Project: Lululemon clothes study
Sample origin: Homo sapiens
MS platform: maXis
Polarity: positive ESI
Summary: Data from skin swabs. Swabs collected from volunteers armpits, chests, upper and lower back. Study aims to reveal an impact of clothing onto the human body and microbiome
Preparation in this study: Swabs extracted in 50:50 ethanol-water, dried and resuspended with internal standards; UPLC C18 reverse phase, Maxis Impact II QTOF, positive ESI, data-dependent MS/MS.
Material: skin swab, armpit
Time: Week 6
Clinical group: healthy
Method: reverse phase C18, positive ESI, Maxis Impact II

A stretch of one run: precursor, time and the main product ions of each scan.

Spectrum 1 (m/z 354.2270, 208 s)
104.1066 (264), 144.1021 (189), 160.0857 (126), 167.0487 (170), 169.0572 (176), 179.0719 (157), 184.0721 (201), 193.0675 (170), 193.1230 (308), 194.1249 (207), 195.1262 (138), 209.1162 (189), 211.1341 (390), 235.9907 (126), 240.1635 (195), 247.1170 (207), 264.0879 (138), 265.0013 (195), 313.0775 (119), 319.1179 (201), 321.0382 (113), 327.1473 (132), 328.9255 (126), 335.1926 (151), 337.2229 (113), 338.8779 (119), 352.1854 (119), 354.2277 (999)

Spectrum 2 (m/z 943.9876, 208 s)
146.8843 (154), 151.1800 (49), 204.0954 (195), 215.1783 (187), 299.0105 (154), 339.2116 (211), 423.3371 (114), 464.7837 (122), 487.2235 (187), 528.6552 (211), 549.0363 (122), 549.1296 (122), 551.0867 (146), 581.1584 (146), 592.7523 (171), 641.1848 (154), 748.6729 (49), 761.1538 (211), 799.0352 (171), 844.3687 (171), 925.4484 (195), 943.9862 (999)

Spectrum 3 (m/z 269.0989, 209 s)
105.0000 (70), 119.0861 (66), 123.0830 (58), 142.0517 (51), 148.0330 (58), 189.0651 (47), 212.1712 (43), 224.8996 (66), 233.1632 (62), 250.7680 (101), 252.9709 (41), 258.0674 (27), 258.1666 (60), 261.1027 (60), 265.2023 (37), 269.1004 (999)

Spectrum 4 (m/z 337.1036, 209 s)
76.0239 (195), 99.0815 (211), 162.0275 (180), 217.0402 (242), 228.1667 (47), 243.0608 (187), 258.1186 (140), 260.8164 (304), 264.9526 (265), 267.1289 (180), 269.1998 (117), 279.0947 (289), 290.9013 (187), 301.8962 (234), 314.1214 (258), 319.1534 (86), 322.1489 (297), 333.1721 (172), 334.2307 (180), 335.1853 (117), 337.1013 (999)

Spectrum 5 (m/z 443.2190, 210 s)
112.0330 (82), 131.0581 (146), 139.0228 (73), 141.1251 (64), 162.0926 (89), 166.0540 (62), 168.1019 (78), 177.0416 (96), 183.0484 (69), 184.1737 (64), 189.0310 (165), 193.1643 (75), 200.0737 (73), 201.0823 (89), 209.0844 (66), 215.0439 (89), 226.0897 (126), 227.0850 (71), 268.9090 (73), 271.0949 (62), 288.0619 (64), 329.1163 (988), 330.1175 (274), 331.1172 (78), 347.0912 (82), 420.8657 (87), 425.2052 (210), 443.2190 (999)

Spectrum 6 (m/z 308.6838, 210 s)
85.0657 (579), 86.9939 (619), 95.0838 (659), 97.0660 (619), 97.0993 (599), 101.0257 (539), 105.0013 (519), 113.0471 (539), 116.0094 (719), 137.0527 (699), 144.0107 (699), 144.1036 (639), 152.1070 (559), 162.0200 (919), 186.1165 (619), 195.0788 (559), 198.1526 (759), 200.1197 (999), 216.1199 (559), 220.1583 (519), 227.1360 (799), 244.1628 (779), 251.1182 (659), 252.1923 (639), 254.8781 (539), 256.1587 (899), 299.9685 (599), 308.6848 (759)

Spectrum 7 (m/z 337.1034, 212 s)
81.0711 (186), 116.0158 (157), 144.0118 (145), 151.0600 (128), 162.0198 (302), 167.0898 (163), 171.1037 (174), 175.0783 (145), 179.1384 (157), 184.0680 (157), 197.1790 (116), 198.1561 (99), 201.1642 (151), 203.0469 (134), 221.1138 (168), 222.1010 (174), 224.1655 (168), 245.8600 (139), 272.8421 (105), 274.8954 (105), 300.8729 (122), 301.0318 (134), 311.1916 (174), 321.2452 (110), 330.1654 (116), 330.6541 (151), 335.1974 (186), 337.1060 (999)

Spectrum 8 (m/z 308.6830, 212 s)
76.0222 (149), 85.0308 (187), 105.0013 (168), 105.0686 (115), 109.1014 (149), 115.1167 (139), 138.0149 (115), 147.0919 (139), 149.1204 (139), 162.0191 (125), 165.0650 (187), 169.0623 (134), 179.0415 (202), 219.0605 (125), 233.0841 (125), 249.1403 (134), 250.1283 (130), 252.1417 (125), 256.1505 (159), 257.1341 (139), 259.2044 (149), 273.1482 (120), 275.2058 (274), 277.2082 (130), 291.9178 (144), 293.0860 (120), 302.1489 (130), 307.1609 (999)

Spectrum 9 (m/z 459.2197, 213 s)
109.9143 (112), 180.0059 (112), 184.0739 (144), 201.0571 (206), 203.0897 (162), 230.1414 (162), 237.9221 (231), 240.0309 (169), 283.1921 (181), 289.1651 (175), 301.0977 (181), 309.2102 (100), 319.1216 (200), 329.0521 (94), 332.1045 (69), 339.3915 (144), 352.0436 (100), 359.1864 (262), 388.0591 (131), 423.1202 (69), 426.1899 (81), 433.1414 (94), 435.7315 (275), 457.2541 (94), 459.2221 (999)

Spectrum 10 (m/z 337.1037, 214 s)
101.0618 (203), 112.1216 (168), 116.0202 (168), 119.0862 (203), 130.0434 (259), 158.0864 (168), 162.0227 (363), 163.1110 (245), 171.1117 (196), 179.0586 (286), 184.0712 (154), 195.1764 (412), 203.0726 (161), 214.1837 (168), 224.0732 (230), 258.9033 (189), 268.1489 (147), 312.9086 (168), 315.1213 (217), 318.1973 (161), 319.2106 (245), 321.6811 (189), 329.8835 (224), 335.1454 (168), 335.1841 (230), 335.2098 (189), 335.2767 (224), 337.1033 (999)

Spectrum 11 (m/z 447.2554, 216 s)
102.0590 (16), 138.1247 (18), 142.9406 (18), 162.0188 (16), 169.0440 (18), 172.1340 (18), 179.0502 (19), 184.0718 (25), 203.0948 (17), 210.0990 (17), 228.1124 (31), 229.1081 (18), 256.1065 (17), 270.0781 (41), 271.1995 (20), 285.1486 (16), 299.2097 (20), 330.1324 (17), 331.1335 (263), 332.1339 (63), 333.1270 (39), 349.7523 (19), 400.1117 (18), 405.2099 (49), 425.0508 (16), 444.3095 (33), 445.2344 (294), 447.2567 (999)

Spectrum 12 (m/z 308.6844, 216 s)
83.0862 (226), 85.0289 (202), 99.0829 (428), 100.0830 (177), 113.0604 (197), 116.0135 (148), 117.0906 (167), 118.0104 (157), 138.0990 (143), 145.0627 (177), 162.0227 (537), 164.2036 (157), 167.0536 (197), 168.0951 (177), 177.0254 (221), 181.0919 (172), 220.1674 (537), 233.8963 (157), 239.0903 (148), 258.1746 (276), 284.1855 (226), 289.1577 (148), 291.1147 (157), 292.1386 (172), 300.1784 (187), 300.6998 (153), 307.1620 (999), 308.6805 (458)

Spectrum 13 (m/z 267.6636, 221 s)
76.0390 (375), 83.0517 (79), 86.9894 (70), 88.0148 (61), 100.1089 (93), 116.0165 (480), 130.0885 (88), 144.0110 (447), 145.0063 (82), 146.0074 (77), 162.0215 (999), 162.0499 (68), 163.0219 (126), 195.1798 (109), 199.0808 (84), 199.1557 (68), 208.9949 (68), 209.1475 (82), 216.1483 (210), 217.1455 (70), 218.1356 (79), 230.9362 (100), 231.1390 (63), 244.1421 (65), 258.1694 (93), 259.0982 (98), 259.1488 (63), 266.1465 (77)

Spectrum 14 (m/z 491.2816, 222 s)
151.0990 (126), 179.0849 (137), 187.0630 (103), 195.1342 (88), 199.0427 (103), 232.9561 (122), 245.0734 (88), 253.1226 (95), 283.1244 (118), 283.1479 (130), 294.2459 (99), 310.8646 (99), 317.2133 (114), 337.1675 (92), 358.1522 (111), 360.8596 (95), 394.3209 (99), 444.9533 (168), 445.1172 (92), 446.8794 (99), 447.0941 (141), 449.2358 (179), 456.2674 (149), 472.2661 (126), 473.2728 (233), 475.2711 (126), 481.0662 (107), 491.2810 (999)

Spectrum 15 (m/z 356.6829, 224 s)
104.1074 (999), 105.1113 (155), 111.0779 (165), 134.0269 (170), 135.0964 (175), 135.1149 (140), 137.1317 (145), 139.0718 (160), 143.0929 (195), 144.0098 (175), 162.0220 (509), 168.0975 (150), 179.0491 (739), 184.0718 (914), 186.0771 (175), 191.1570 (170), 193.1529 (165), 203.0664 (155), 225.1232 (165), 255.1670 (140), 259.1558 (135), 268.1579 (255), 288.1425 (165), 293.1059 (145), 300.1128 (150), 324.1566 (150), 338.0198 (155), 356.6860 (240)

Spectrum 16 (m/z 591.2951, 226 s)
190.1179 (81), 191.1297 (95), 246.8664 (88), 259.0984 (78), 267.9529 (91), 320.0504 (81), 328.1636 (102), 335.1632 (68), 387.0352 (95), 392.0821 (85), 393.1949 (81), 407.8250 (71), 416.3021 (108), 416.7817 (75), 419.1064 (68), 427.8354 (102), 435.3069 (129), 454.3241 (105), 457.2109 (102), 485.1768 (95), 485.2207 (98), 492.3709 (142), 513.2598 (78), 543.0838 (88), 575.2870 (71), 587.3049 (68), 589.3626 (98), 591.2981 (999)

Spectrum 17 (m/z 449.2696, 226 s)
103.0736 (210), 139.1166 (243), 158.9638 (176), 168.0746 (193), 178.0950 (210), 191.1600 (210), 233.0779 (185), 239.0751 (285), 251.1969 (176), 255.2056 (210), 274.1330 (319), 275.2155 (269), 312.1829 (201), 319.1674 (176), 331.9552 (218), 355.2676 (235), 369.0010 (193), 390.8213 (218), 404.1735 (269), 413.0133 (168), 425.1867 (243), 429.2494 (176), 430.1824 (218), 433.2361 (319), 447.2680 (361), 447.2856 (193), 447.2975 (243), 449.2669 (999)

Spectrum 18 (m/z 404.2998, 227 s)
85.0290 (129), 97.0111 (152), 109.1036 (191), 130.0525 (140), 145.0438 (163), 189.1529 (157), 200.1432 (157), 211.1081 (123), 216.0616 (135), 225.1686 (118), 241.1460 (118), 248.1011 (163), 253.1042 (118), 258.1220 (101), 265.0728 (112), 271.1247 (129), 277.1255 (107), 326.7982 (152), 341.1475 (101), 354.1130 (129), 354.8066 (129), 359.0430 (180), 359.1600 (135), 374.8238 (101), 379.4686 (163), 387.2278 (219), 388.8909 (140), 404.2991 (999)

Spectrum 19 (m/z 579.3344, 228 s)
149.0987 (55), 167.0720 (57), 184.0739 (42), 213.1035 (39), 218.9280 (60), 233.0782 (39), 235.0159 (47), 267.1584 (38), 273.2471 (38), 276.1021 (49), 286.0276 (36), 309.2557 (49), 312.1834 (39), 321.1776 (55), 327.1583 (36), 353.1019 (55), 443.6656 (65), 446.8215 (41), 467.8158 (41), 509.2395 (69), 537.2925 (114), 560.2128 (36), 561.7032 (42), 563.1721 (38), 576.3759 (57), 577.1857 (39), 577.2288 (42), 579.3368 (999)

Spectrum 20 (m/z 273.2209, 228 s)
95.0847 (194), 105.0686 (231), 133.0987 (259), 145.1060 (342), 161.1355 (305), 162.0188 (240), 162.1128 (324), 165.1237 (231), 173.1311 (278), 174.1440 (259), 198.9698 (287), 199.1187 (296), 215.1782 (305), 217.9535 (185), 224.9980 (240), 240.0893 (213), 253.9600 (240), 255.2091 (999), 256.3108 (55), 258.1697 (213)

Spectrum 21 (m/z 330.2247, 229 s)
83.0482 (196), 83.0935 (239), 104.1053 (230), 122.0269 (188), 127.1526 (205), 131.0854 (248), 136.0473 (299), 149.0620 (171), 159.1195 (239), 162.0266 (222), 181.0519 (196), 184.0439 (188), 184.0747 (999), 191.1491 (188), 193.9456 (307), 232.9260 (230), 239.8394 (222), 249.1496 (290), 251.1402 (188), 258.1132 (213), 259.1113 (205), 259.1978 (239), 280.2336 (196), 283.1850 (188), 308.0622 (230), 311.1248 (299), 322.1630 (307), 330.2229 (675)

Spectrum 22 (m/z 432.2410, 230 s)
93.0681 (123), 95.0516 (128), 99.0794 (133), 104.1072 (153), 155.0684 (143), 163.0802 (123), 195.1454 (192), 204.8584 (148), 205.1977 (153), 207.1163 (138), 230.1984 (157), 233.1862 (153), 237.0930 (143), 251.1968 (123), 252.2016 (123), 267.2393 (182), 275.1262 (143), 275.2110 (177), 288.0751 (157), 293.2153 (162), 294.2085 (153), 311.2202 (241), 331.1899 (128), 360.9013 (138), 386.2402 (148), 409.1249 (143), 430.2855 (133), 432.2416 (999)

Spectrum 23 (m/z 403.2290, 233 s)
103.0818 (106), 109.0246 (102), 111.0444 (127), 125.0574 (93), 130.0412 (110), 139.0511 (93), 157.0865 (114), 171.1352 (119), 181.0228 (165), 213.1165 (135), 217.1432 (102), 243.1295 (106), 245.1389 (106), 259.9009 (182), 261.0484 (114), 281.8700 (102), 292.3539 (114), 293.2603 (127), 298.2331 (135), 313.1132 (114), 325.4030 (106), 346.0759 (93), 370.8019 (93), 373.1641 (106), 380.0781 (97), 387.1967 (106), 388.2044 (97), 403.2305 (999)

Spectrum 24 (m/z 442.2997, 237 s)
103.0593 (296), 103.0735 (250), 105.0828 (204), 117.0928 (222), 149.1202 (324), 179.1809 (240), 184.0140 (240), 192.1331 (240), 199.0273 (194), 211.0744 (240), 222.1600 (185), 239.0965 (250), 255.0177 (240), 287.1429 (231), 299.3545 (398), 316.0617 (657), 323.2073 (213), 329.1152 (278), 330.1107 (426), 331.1215 (194), 339.7798 (194), 341.1725 (314), 354.2171 (278), 359.1856 (194), 366.1334 (305), 427.1392 (222), 440.2651 (204), 442.3000 (999)

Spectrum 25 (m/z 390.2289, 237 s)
93.0725 (275), 109.0970 (275), 115.0759 (293), 122.0287 (578), 123.0122 (275), 123.1158 (467), 125.1350 (302), 135.0849 (403), 136.1192 (486), 151.1127 (440), 169.1210 (798), 184.0546 (293), 184.0735 (550), 186.0783 (321), 227.1177 (275), 233.0883 (312), 235.1986 (275), 251.1305 (293), 251.2004 (678), 252.1983 (275), 258.9188 (312), 269.2125 (687), 340.1837 (467), 352.8691 (367), 371.1862 (422), 373.2273 (623), 379.6579 (275), 390.2286 (999)

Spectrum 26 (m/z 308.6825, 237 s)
76.0420 (822), 85.0215 (844), 87.0348 (488), 99.0807 (999), 100.0850 (555), 109.0992 (577), 117.0885 (799), 123.0365 (533), 144.1072 (577), 151.0623 (599), 156.0993 (466), 161.1329 (599), 162.1127 (466), 162.1329 (733), 188.0312 (444), 189.1169 (577), 197.1507 (622), 226.1074 (688), 249.1494 (422), 273.1939 (400), 280.0467 (710), 290.2560 (577), 291.0674 (666), 293.1879 (488), 296.1689 (533), 298.1429 (422), 300.1649 (844), 307.1538 (444)

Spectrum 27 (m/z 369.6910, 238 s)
99.0808 (160), 99.1012 (43), 104.1071 (450), 105.0684 (46), 116.0143 (82), 147.1134 (46), 159.1142 (52), 162.0221 (301), 171.1177 (45), 179.0453 (49), 184.0726 (999), 185.0789 (47), 189.1288 (53), 197.1325 (54), 240.1044 (51), 253.1941 (97), 258.1101 (175), 259.1084 (90), 260.1131 (48), 272.2016 (49), 281.1711 (241), 282.1534 (43), 282.1783 (78), 318.1805 (49), 319.6773 (47), 360.6816 (59), 361.1746 (49), 369.6910 (593)

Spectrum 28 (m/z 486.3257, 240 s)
103.0744 (207), 113.9722 (279), 147.1089 (279), 174.9256 (315), 177.9518 (252), 213.9715 (306), 231.9814 (243), 235.1533 (252), 253.2055 (207), 257.2237 (216), 261.1158 (234), 271.1771 (270), 305.0674 (207), 309.1465 (225), 327.1598 (216), 359.1637 (270), 411.2835 (261), 414.1681 (270), 425.1168 (387), 443.1417 (585), 444.1534 (621), 448.1484 (216), 449.1355 (243), 453.2047 (207), 466.1727 (288), 470.0237 (216), 484.1751 (369), 486.3323 (999)

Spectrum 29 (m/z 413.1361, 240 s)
95.0751 (101), 119.0883 (121), 129.0438 (101), 135.0829 (109), 142.9401 (999), 157.0814 (93), 160.9512 (113), 161.1180 (89), 161.1458 (113), 183.0243 (117), 201.1588 (105), 220.0698 (97), 231.1213 (117), 233.1451 (101), 249.1844 (162), 254.1929 (97), 255.1741 (113), 256.9586 (125), 272.2053 (154), 273.2504 (113), 281.1447 (97), 300.1267 (93), 300.1585 (93), 302.1387 (101), 311.1251 (133), 358.2736 (97), 369.1622 (125), 413.1326 (174)

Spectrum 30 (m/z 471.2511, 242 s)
93.0796 (222), 95.0730 (196), 103.0751 (215), 113.0936 (209), 122.0995 (235), 133.0857 (235), 147.0929 (222), 159.1144 (242), 167.1541 (170), 169.1036 (196), 177.1147 (202), 179.0503 (242), 191.1159 (215), 192.8792 (196), 209.1534 (176), 212.9665 (235), 233.0809 (235), 236.1526 (163), 241.0714 (170), 293.2111 (490), 302.1798 (209), 323.2146 (170), 331.1972 (170), 348.2383 (235), 435.1768 (176), 443.1398 (209), 469.2375 (170), 471.2478 (999)

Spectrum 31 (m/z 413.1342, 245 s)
109.0889 (201), 116.0180 (194), 127.0763 (217), 132.0138 (232), 137.0993 (271), 142.9377 (999), 144.9334 (403), 145.1061 (147), 158.1113 (271), 159.1196 (240), 160.9520 (356), 161.9481 (170), 170.1127 (209), 179.1091 (480), 181.1109 (217), 190.9537 (186), 191.0665 (178), 196.1038 (155), 254.2046 (263), 271.1999 (225), 275.2101 (248), 287.1264 (225), 300.1289 (844), 353.1540 (163), 404.2178 (201), 411.1639 (457), 411.2307 (186), 413.1352 (418)

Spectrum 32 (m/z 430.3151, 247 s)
85.0308 (145), 93.0701 (145), 95.0847 (140), 97.0660 (160), 103.0757 (130), 111.0466 (285), 142.9390 (320), 145.0677 (155), 155.0713 (310), 157.0489 (180), 168.1521 (180), 173.0759 (295), 199.1441 (135), 208.0778 (125), 208.1841 (135), 213.1673 (120), 217.1040 (135), 228.1336 (140), 246.1099 (120), 261.1425 (130), 383.1939 (130), 389.1812 (150), 413.1341 (155), 414.1436 (135), 415.1574 (125), 428.2354 (200), 428.3016 (225), 430.3173 (999)

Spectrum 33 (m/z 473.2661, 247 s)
81.0872 (153), 95.0906 (175), 96.0562 (144), 99.0769 (144), 116.0158 (144), 123.1162 (180), 161.1356 (207), 162.0215 (220), 171.1180 (198), 177.1264 (207), 179.0474 (180), 179.1411 (149), 181.1217 (149), 203.0470 (175), 217.1870 (162), 241.1954 (211), 259.2076 (225), 277.2153 (185), 278.2238 (274), 279.2276 (175), 287.0691 (153), 295.2272 (288), 359.1620 (526), 392.1850 (198), 456.2349 (175), 457.2666 (153), 471.2493 (180), 473.2664 (999)

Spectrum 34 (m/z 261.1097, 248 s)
86.0974 (111), 236.9676 (150), 261.1089 (999)

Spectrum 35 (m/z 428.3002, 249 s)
85.0326 (66), 93.0682 (52), 97.0267 (54), 97.0699 (86), 99.0796 (136), 107.0864 (76), 129.0505 (46), 129.0935 (60), 138.0196 (62), 142.9339 (52), 144.0999 (48), 145.0533 (46), 151.1066 (42), 184.0737 (48), 225.1859 (44), 231.1787 (54), 249.1743 (66), 253.0659 (44), 255.2129 (40), 267.0117 (68), 297.1984 (58), 344.7799 (42), 371.2310 (50), 403.0135 (44), 410.9844 (52), 414.3948 (44), 426.2676 (46), 428.3016 (999)

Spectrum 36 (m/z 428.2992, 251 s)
99.0803 (188), 127.0785 (86), 142.9384 (98), 145.0461 (135), 189.1499 (94), 190.1689 (128), 203.1661 (98), 208.1639 (131), 210.0992 (139), 213.1004 (90), 213.1585 (109), 225.1897 (105), 227.0790 (83), 239.1183 (90), 249.1748 (83), 253.1958 (86), 255.1516 (105), 256.2184 (128), 269.1833 (98), 334.9519 (86), 353.1726 (113), 367.2015 (86), 376.9547 (101), 383.1820 (79), 409.2340 (79), 413.1337 (86), 420.2734 (90), 428.3029 (999)

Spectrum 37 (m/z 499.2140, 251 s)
76.0222 (66), 87.0089 (91), 91.0581 (74), 104.1073 (62), 123.0874 (66), 131.0854 (91), 139.0721 (62), 143.0836 (74), 163.1109 (76), 177.9516 (64), 179.0515 (83), 181.0519 (66), 186.9897 (64), 213.9763 (62), 262.8852 (62), 292.0471 (81), 343.1511 (100), 350.2408 (62), 363.1941 (62), 384.1494 (64), 401.6752 (62), 441.3569 (78), 442.3951 (78), 443.1369 (157), 460.2309 (64), 461.1391 (74), 497.2632 (123), 499.2145 (999)

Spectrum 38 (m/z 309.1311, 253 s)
147.1137 (233), 198.0693 (120), 211.1312 (188), 229.0611 (233), 233.0143 (83), 247.2110 (143), 249.1530 (255), 288.0959 (120), 291.1937 (105), 293.1681 (150), 293.2021 (158), 309.1331 (999)

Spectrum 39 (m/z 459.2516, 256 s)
91.0561 (219), 99.0834 (161), 119.0882 (155), 133.0995 (264), 147.1149 (219), 150.0971 (161), 172.9503 (322), 175.1308 (193), 187.1475 (206), 189.1662 (187), 196.7875 (168), 199.0765 (168), 217.2161 (174), 218.2127 (155), 227.1719 (168), 239.1375 (161), 263.1993 (264), 277.1383 (155), 293.2086 (161), 310.2366 (161), 327.1506 (161), 345.1623 (213), 370.1916 (226), 415.2422 (200), 442.2260 (451), 453.2210 (187), 457.2321 (232), 459.2530 (999)

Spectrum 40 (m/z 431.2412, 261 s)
79.0753 (204), 95.0401 (173), 125.1018 (173), 133.1020 (197), 142.9432 (191), 155.0687 (228), 185.1372 (265), 195.1346 (185), 209.0874 (160), 213.1500 (173), 214.1164 (216), 218.0449 (166), 227.1277 (845), 245.1345 (296), 246.1444 (234), 255.2107 (611), 273.2306 (166), 293.2124 (160), 298.0816 (222), 313.2186 (173), 366.2294 (179), 401.2207 (216), 415.2317 (999), 424.6905 (166), 429.1893 (234), 429.2519 (259), 429.2922 (216), 431.2425 (777)

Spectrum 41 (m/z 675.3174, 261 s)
89.0493 (154), 217.1049 (134), 263.2020 (174), 286.9883 (134), 297.0235 (148), 330.1548 (188), 337.1609 (174), 361.1819 (141), 391.1604 (255), 426.1117 (148), 447.1919 (188), 469.1605 (154), 470.0798 (181), 471.1815 (154), 472.2671 (134), 492.9196 (154), 498.9511 (208), 527.9505 (235), 537.3357 (141), 538.2640 (161), 551.2973 (201), 559.2090 (148), 580.1558 (208), 609.0818 (154), 619.4566 (208), 629.2395 (161), 644.7704 (188), 675.3182 (999)

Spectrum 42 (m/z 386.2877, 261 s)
103.0413 (83), 113.0620 (158), 126.0972 (83), 127.1078 (140), 128.9329 (127), 130.0479 (75), 134.1056 (180), 136.0893 (114), 141.1276 (118), 144.0965 (110), 145.0462 (105), 149.1011 (127), 163.0678 (131), 163.1441 (79), 223.0667 (96), 225.1536 (105), 225.9731 (162), 235.0922 (83), 243.0485 (83), 282.2477 (105), 310.1949 (105), 314.1145 (105), 321.1883 (92), 338.2368 (123), 343.1772 (96), 384.2122 (79), 384.2767 (219), 386.2917 (999)

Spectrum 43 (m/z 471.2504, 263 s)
99.0757 (354), 105.0719 (427), 113.0049 (254), 133.1044 (445), 144.0097 (236), 151.1092 (245), 153.1257 (291), 167.1004 (272), 177.1304 (236), 200.9048 (245), 221.1171 (300), 231.1790 (263), 242.1213 (309), 275.2008 (381), 297.0968 (309), 350.2067 (445), 368.2409 (345), 401.1692 (327), 404.1063 (254), 405.1037 (245), 425.1055 (354), 435.2289 (254), 445.1143 (245), 453.2430 (291), 460.2915 (263), 469.0774 (281), 469.2310 (345), 471.2548 (999)

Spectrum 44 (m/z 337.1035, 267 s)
83.0118 (221), 110.0685 (87), 111.0758 (121), 184.0734 (101), 193.1225 (121), 207.0962 (161), 217.9738 (94), 261.8752 (141), 281.1675 (67), 301.0835 (154), 308.9083 (107), 320.1783 (161), 335.1806 (148), 337.1036 (999)

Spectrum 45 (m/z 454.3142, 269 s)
91.0523 (121), 93.0720 (87), 97.0679 (106), 99.0775 (129), 119.0838 (178), 144.1026 (110), 145.0412 (98), 155.0710 (91), 161.0951 (98), 169.1011 (87), 190.1289 (125), 200.9552 (87), 214.9796 (132), 230.9273 (159), 239.0880 (121), 251.1623 (140), 301.1249 (95), 305.1957 (98), 329.8758 (125), 335.1851 (106), 341.8536 (132), 382.1924 (193), 390.3608 (121), 415.1287 (91), 424.0992 (129), 429.8397 (132), 433.1118 (95), 454.3140 (999)

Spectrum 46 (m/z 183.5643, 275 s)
89.9348 (120), 113.9638 (216), 115.0122 (48), 118.9994 (176), 124.9896 (416), 125.0708 (88), 125.9923 (192), 137.0097 (184), 137.1322 (176), 142.9980 (240), 159.9680 (216), 161.0123 (703), 163.0044 (160), 163.0306 (400), 163.1595 (72), 172.0587 (799), 172.9743 (360), 173.0557 (232), 174.0498 (288), 177.9679 (192), 179.0234 (687), 180.0355 (152), 181.0406 (815), 181.0610 (999)

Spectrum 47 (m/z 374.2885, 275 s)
85.0283 (191), 85.0475 (65), 95.0849 (60), 99.0777 (63), 109.1162 (63), 113.0609 (83), 114.0595 (75), 145.0511 (88), 151.1435 (53), 155.1135 (85), 177.1651 (103), 208.9610 (60), 213.1037 (80), 217.0376 (70), 222.0183 (60), 229.1880 (55), 240.2348 (171), 241.2360 (75), 257.0681 (85), 275.0807 (75), 275.2030 (60), 277.1457 (60), 290.0363 (88), 309.1325 (118), 337.1978 (68), 340.2509 (68), 372.1685 (60), 374.2909 (999)

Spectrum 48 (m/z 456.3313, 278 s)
85.0272 (163), 89.9404 (238), 99.0797 (190), 127.1101 (184), 140.1099 (177), 159.1148 (170), 191.1411 (204), 198.0442 (41), 204.1260 (211), 210.1544 (258), 231.1366 (197), 235.1931 (211), 242.2359 (245), 251.2164 (129), 253.2247 (156), 277.2151 (224), 328.9294 (217), 335.1565 (109), 343.2881 (156), 360.8643 (150), 365.2774 (231), 374.2497 (170), 427.1691 (163), 427.2185 (163), 439.2306 (88), 439.3057 (102), 456.3307 (999)

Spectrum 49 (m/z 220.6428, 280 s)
109.1035 (221), 113.0555 (143), 128.0818 (185), 143.0836 (100), 178.1323 (285), 185.8830 (128), 191.1277 (171), 192.2161 (107), 200.1301 (999), 200.1853 (43), 202.0719 (214), 202.1228 (200), 209.1366 (521), 210.1426 (214), 217.1253 (221), 217.1722 (43), 218.1359 (378), 219.0575 (178)

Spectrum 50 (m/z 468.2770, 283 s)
93.0296 (166), 97.0658 (173), 99.0813 (340), 130.0748 (186), 133.0626 (154), 146.0308 (173), 147.0844 (166), 173.1360 (154), 177.0730 (173), 178.1745 (154), 179.1114 (199), 181.0998 (173), 187.1146 (295), 194.1616 (179), 202.1055 (154), 233.1475 (179), 251.1745 (186), 277.1778 (179), 293.2184 (359), 329.2464 (282), 414.3047 (397), 432.3432 (237), 451.2892 (243), 452.3263 (179), 453.2840 (199), 454.2979 (199), 466.3123 (160), 468.2759 (999)

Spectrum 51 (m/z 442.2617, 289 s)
137.0386 (104), 141.1298 (100), 145.1012 (96), 148.1230 (92), 151.1114 (92), 172.1185 (100), 173.0367 (100), 207.1455 (107), 227.1209 (141), 275.1924 (111), 285.2148 (100), 301.1733 (100), 321.2485 (104), 338.3170 (130), 341.0183 (96), 353.2009 (141), 361.2231 (96), 366.8733 (111), 379.2468 (96), 396.2586 (189), 408.7707 (100), 420.7511 (100), 424.2304 (107), 425.3387 (100), 426.2345 (141), 436.2174 (100), 440.3283 (144), 442.2596 (999)
